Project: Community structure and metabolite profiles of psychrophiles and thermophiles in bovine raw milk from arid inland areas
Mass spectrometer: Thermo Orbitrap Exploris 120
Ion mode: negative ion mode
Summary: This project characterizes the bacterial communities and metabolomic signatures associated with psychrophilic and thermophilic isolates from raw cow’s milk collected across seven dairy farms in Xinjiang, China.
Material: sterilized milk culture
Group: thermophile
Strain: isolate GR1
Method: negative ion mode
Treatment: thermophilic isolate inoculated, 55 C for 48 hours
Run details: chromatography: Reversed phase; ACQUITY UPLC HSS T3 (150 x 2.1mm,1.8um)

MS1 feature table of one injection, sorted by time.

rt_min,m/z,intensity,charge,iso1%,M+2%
7.20,520.179,1.1e5,-,-,-
7.20,451.312,1.1e5,-,-,-
7.20,493.071,2.0e5,-,-,-
7.20,736.507,2.0e5,-,-,-
7.20,567.411,1.8e5,-,-,-
7.20,424.425,1.2e5,-,-,-
7.20,694.543,1.1e5,-,-,-
7.20,207.052,9.3e4,-,-,-
7.21,406.308,1.4e5,-,-,-
7.21,698.596,1.4e5,-,-,-
7.22,688.524,1.9e5,-,-,-
7.22,284.268,1.3e5,-,-,-
7.22,605.447,1.1e5,-,-,-
7.22,782.098,1.2e5,-,-,-
7.23,462.099,1.3e5,-,-,-
7.23,624.260,9.9e4,-,-,-
7.23,902.525,2.1e5,-,-,-
7.23,801.568,1.7e5,-,-,-
7.23,545.426,1.7e5,-,-,-
7.23,710.168,1.4e5,-,-,-
7.23,646.156,1.4e5,-,-,-
7.23,544.281,1.3e5,-,-,-
7.23,778.393,1.2e5,-,-,-
7.23,974.135,1.2e5,-,-,-
7.23,473.368,1.1e5,-,-,-
7.23,396.394,1.0e5,-,-,-
7.24,714.448,1.7e5,-,-,-
7.24,585.300,1.6e5,-,-,-
7.24,587.258,1.2e5,-,-,-
7.24,104.528,1.2e5,-,-,-
7.24,388.308,2.3e5,-,-,-
7.24,399.276,1.8e5,-,-,-
7.24,112.986,1.5e5,-,-,-
7.24,115.921,1.2e5,-,-,-
7.25,670.510,2.3e5,-,-,-
7.25,646.475,1.9e5,-,-,-
7.25,769.577,1.6e5,-,-,-
7.25,501.089,1.5e5,-,-,-
7.25,343.886,1.5e5,-,-,-
7.25,311.296,1.5e5,-,-,-
